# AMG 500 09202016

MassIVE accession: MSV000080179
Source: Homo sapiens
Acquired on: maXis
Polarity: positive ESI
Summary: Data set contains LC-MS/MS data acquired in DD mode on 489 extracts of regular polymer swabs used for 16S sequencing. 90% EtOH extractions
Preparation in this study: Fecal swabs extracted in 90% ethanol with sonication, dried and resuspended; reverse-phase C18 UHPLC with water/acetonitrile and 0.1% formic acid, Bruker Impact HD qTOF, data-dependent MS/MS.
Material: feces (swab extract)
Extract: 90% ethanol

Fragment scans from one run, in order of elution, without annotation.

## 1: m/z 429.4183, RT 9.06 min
strong (>30%): 165.1087 429.4193
medium (5-30%): 121.0780 137.1114 149.1143 163.1286 164.1002 166.1106 177.1116 191.1264 205.1462 219.1641
weak (<5%): 81.0770 85.1087 119.0981 121.1157 122.0861 136.1025 151.0910 159.1001 175.1259 176.1042 178.1120 187.1298 234.1789 275.2288 303.2628 411.4071

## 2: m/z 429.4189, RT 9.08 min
strong (>30%): 165.1091 429.4190
medium (5-30%): 121.0785 136.1032 137.1106 149.1100 163.1294 164.1018 166.1119 177.1116 191.1263 205.1469
weak (<5%): 95.0961 107.0959 109.1131 119.0967 122.0850 123.1304 135.0939 151.0934 162.0845 175.1317 187.1325 190.1144 201.1544 373.3495 401.3896 427.4430

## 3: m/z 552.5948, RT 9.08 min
strong (>30%): 264.2976 278.3152 534.5833
medium (5-30%): 82.0744 252.2991 265.3009 266.3136 279.3197 282.3089 516.5687 517.5696 535.5876
weak (<5%): 81.0758 95.0914 121.1145 205.1815 250.2788 268.2846 270.3037 292.3289 296.3215 311.3350 504.5783 550.6913

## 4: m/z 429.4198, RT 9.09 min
strong (>30%): 165.1088 429.4203
medium (5-30%): 121.0785 137.1105 149.1108 163.1297 164.1003 166.1124 177.1113 191.1279 205.1459 219.1630
weak (<5%): 83.0948 85.1119 95.0952 135.0960 136.1026 159.1346 175.1320 233.1790 289.2466 303.2642 317.2796 331.2998 345.3160 401.3911 411.4092 427.4411

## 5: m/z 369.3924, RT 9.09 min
strong (>30%): 147.1320 161.1501 369.3919
medium (5-30%): 81.0778 91.0642 93.0802 95.0938 97.1130 105.0821 109.1133 111.1225 119.0967 123.1297 133.1171 135.1335 145.1176 148.1357 149.1481 162.1543 165.1833 175.1674 189.1851 193.2147 203.2005 215.2038 229.2184 259.2711 287.2989

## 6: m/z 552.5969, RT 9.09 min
strong (>30%): 264.2974 278.3152 534.5859
medium (5-30%): 252.2926 265.3017 266.3145 279.3176 282.3078 283.3128 516.5756 535.5836
weak (<5%): 95.0955 107.0973 205.1835 256.2858 292.3300 296.3322 504.5589 504.5913 517.5769 532.5698 536.5823

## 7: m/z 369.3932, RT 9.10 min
strong (>30%): 147.1328 369.3923
medium (5-30%): 81.0781 83.0935 95.0958 109.1130 123.1306 133.1158 135.1313 149.1515 159.1345 161.1502 175.1682 189.1860 215.2056 243.2393 257.2541 273.2870 287.3056
weak (<5%): 97.1109 105.0801 107.0974 121.1142 163.1659 203.2018 217.2203 219.2353 259.2723

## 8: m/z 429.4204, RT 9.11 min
strong (>30%): 165.1087 429.4199
medium (5-30%): 95.0962 137.1114 149.1124 163.1300 164.1006 166.1143 177.1078 205.1435 219.1640
weak (<5%): 83.0944 85.1102 119.1009 121.0780 122.0860 135.0971 136.1027 161.1139 162.0823 175.1287 191.1272 206.1475 220.1708 233.1804 275.2269 303.2621 317.2855

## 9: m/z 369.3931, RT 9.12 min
strong (>30%): 147.1336 369.3926
medium (5-30%): 81.0782 83.0938 93.0800 95.0957 109.1132 119.0977 121.1157 123.1306 133.1162 135.1308 149.1470 161.1516 175.1666 193.2190 205.2181 243.2391 259.2708
weak (<5%): 91.0653 105.0808 107.0967 151.1623 201.1839 215.2032 217.2204 247.2676 287.3078

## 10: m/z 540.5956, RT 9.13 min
strong (>30%): 284.3266 522.5834 540.5942
medium (5-30%): 256.2921 266.3147 302.3379 504.5718 523.5882 524.5892
weak (<5%): 81.0780 95.0962 109.1129 254.3147 257.2965 267.3163 285.3290 303.3440

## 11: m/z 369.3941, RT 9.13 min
strong (>30%): 369.3936
medium (5-30%): 81.0792 83.0945 95.0958 97.1117 105.0815 109.1137 119.0977 135.1319 147.1336 149.1509 159.1339 161.1513 163.1674 175.1662 215.2042 219.2357 259.2708
weak (<5%): 121.1154 151.1661 162.1548 179.2020 203.2032 229.2213 233.2501 243.2374 257.2567 287.3019

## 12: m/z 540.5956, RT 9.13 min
strong (>30%): 284.3277 522.5838 523.5868 540.5967
medium (5-30%): 254.3125 256.2933 266.3145 267.3165 285.3330 302.3405 504.5735
weak (<5%): 83.0932 95.0946 109.1119 257.2961 303.3432 505.5718 524.5921

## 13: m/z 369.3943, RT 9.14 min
strong (>30%): 147.1338 161.1505 369.3960
medium (5-30%): 81.0797 83.0924 91.0649 93.0808 95.0946 105.0825 107.0982 109.1125 119.0983 121.1125 123.1328 133.1174 135.1326 145.1192 149.1490 175.1685 187.1727 189.1863 193.2199 205.2166 216.2090 217.2198 229.2210 259.2749 261.2849

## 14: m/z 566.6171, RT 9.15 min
strong (>30%): 284.3320 548.6064 549.6063 566.6216
medium (5-30%): 81.0783 95.0967 135.1329 262.2800 263.2835 264.2997 266.3179 282.3119 285.3357 302.3384 530.5920 546.5818 547.5803 550.6113
weak (<5%): 85.0740 93.0800 100.0855 111.1309 193.2280 254.3196 255.3201 310.3447 503.1847 549.4923

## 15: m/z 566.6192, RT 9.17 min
strong (>30%): 284.3281 548.6060 566.6159
medium (5-30%): 83.0953 254.3196 264.3002 266.3153 282.3135 302.3450 303.3483 530.5831 548.5518 549.6091
weak (<5%): 81.0780 97.1132 109.1137 110.1147 256.3005 262.2806 265.2898 267.3175 280.3005 283.3324 285.3308 310.3489 546.5925 547.5983 550.6080

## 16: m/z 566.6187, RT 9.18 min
strong (>30%): 284.3297 548.6083 549.6102 566.6168
medium (5-30%): 95.0955 264.2979 266.3178 282.3108 285.3320 302.3416 310.3477 530.5935
weak (<5%): 81.0801 83.0945 109.1128 163.1664 240.3007 254.3158 262.2817 267.3203 283.3013 292.3330 328.3597 531.6013 546.5930 550.6127

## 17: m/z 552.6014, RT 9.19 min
strong (>30%): 264.3004 534.5877
medium (5-30%): 250.2841 251.2873 252.2984 265.3043 278.3210 282.3146 535.5895
weak (<5%): 82.0750 95.0966 121.1159 236.2672 266.3116 268.2974 270.3067 516.5788 517.5753 536.6022

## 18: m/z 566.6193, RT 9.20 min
strong (>30%): 284.3289 548.6064 566.6197
medium (5-30%): 95.0964 266.3177 267.3220 282.3123 285.3353 302.3441 310.3510 530.6005 548.5448 549.6087
weak (<5%): 81.0788 83.0949 85.1133 240.2927 254.3202 256.2912 264.3001 265.2896 283.3087 300.3286 303.3482 531.5855 549.4610 550.6177 564.5893

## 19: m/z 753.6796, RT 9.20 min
strong (>30%): 753.6766
weak (<5%): 255.2640 256.2672 283.2924 284.3033 749.7283

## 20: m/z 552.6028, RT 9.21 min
strong (>30%): 264.3023 534.5905
medium (5-30%): 250.2837 252.2980 265.3065 278.3174 282.3140 516.5787 535.5919
weak (<5%): 82.0759 238.2851 251.2887 266.3159 268.2962 504.5769

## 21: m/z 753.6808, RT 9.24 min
strong (>30%): 753.6808
weak (<5%): 96.0977 98.9919 227.2282 245.0711 255.2665 283.2945 309.3153 312.3577 443.3477 454.6988 466.4742 710.5039 751.7081

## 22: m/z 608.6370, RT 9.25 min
strong (>30%): 262.2854 572.6130 590.6206
medium (5-30%): 81.0793 82.0764 95.0817 250.2833 263.2920 280.2983 560.6137 573.6145 591.6254 592.6300
weak (<5%): 91.0653 94.0760 96.0931 97.1106 105.0822 119.1010 121.1165 227.2310 233.2552 245.2581 251.2885 281.3038 328.3606 561.6153 574.6241

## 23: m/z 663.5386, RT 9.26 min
strong (>30%): 327.1201 383.1909 439.2583 495.3266 551.3973 607.4676 608.4714 663.5383
medium (5-30%): 251.0788 328.1230 384.1917 440.2659 496.3321 552.4001 609.4733
weak (<5%): 117.0850 147.1378 233.0661 252.0807 307.1507 363.2079 441.2700 553.4125 610.4750

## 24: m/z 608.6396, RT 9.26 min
strong (>30%): 262.2867 572.6125 590.6227
medium (5-30%): 81.0793 82.0757 94.0772 133.1202 233.2593 245.2630 250.2852 263.2908 280.3000 281.3061 328.3636 560.6087 573.6162 591.6258
weak (<5%): 91.0649 93.0827 95.0995 109.1140 119.0995 121.1174 136.1288 234.2551 251.2915 574.6225 592.6345

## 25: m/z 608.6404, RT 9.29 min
strong (>30%): 262.2884 572.6099 590.6311
medium (5-30%): 91.0648 121.1160 133.1165 250.2821 263.2896 280.3018 328.3731 560.6089 573.6246 591.6295
weak (<5%): 79.0640 81.0772 93.0815 94.0755 95.0997 107.1021 149.1561 245.2546 246.2713 264.3024 283.3042 444.3976 561.6195 574.6197 592.6331

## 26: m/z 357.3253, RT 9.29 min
strong (>30%): 357.3289
medium (5-30%): 79.0628 81.0819 105.0819 110.0761 119.1026 131.1042 159.1387 163.1621 164.1716 169.1238 173.1514 181.1453 193.1432 201.1825 203.2051 211.1720 215.2112 217.2244 233.1869 281.2767 327.1221 339.2991 339.3233
weak (<5%): 167.1216 178.1435 261.2039

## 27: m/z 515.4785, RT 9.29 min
strong (>30%): 143.0351
medium (5-30%): 89.0160 115.0333 144.0367 145.0336 161.0466 329.2612
weak (<5%): 103.0342 105.0145 123.0256 140.1405 228.2356

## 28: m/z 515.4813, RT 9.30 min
strong (>30%): 143.0354
medium (5-30%): 89.0163 144.0420 161.0480 329.2574
weak (<5%): 115.0419 133.0517 145.0376

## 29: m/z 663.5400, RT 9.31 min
strong (>30%): 327.1233 383.1910 439.2618 495.3304 551.4026 607.4745 663.5444
medium (5-30%): 147.1397 251.0819 264.3078 307.1502 363.2268 439.1863 440.2611 496.3322 497.3309 552.3849 608.4884 609.4897 642.6293 660.6059
weak (<5%): 234.0670 277.1669 338.9628 341.1356 441.2686 479.6665 607.6651

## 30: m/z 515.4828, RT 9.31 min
strong (>30%): 143.0351
medium (5-30%): 89.0163 145.0295 161.0492 329.2576
weak (<5%): 115.0365 144.0395 162.0530 179.0629
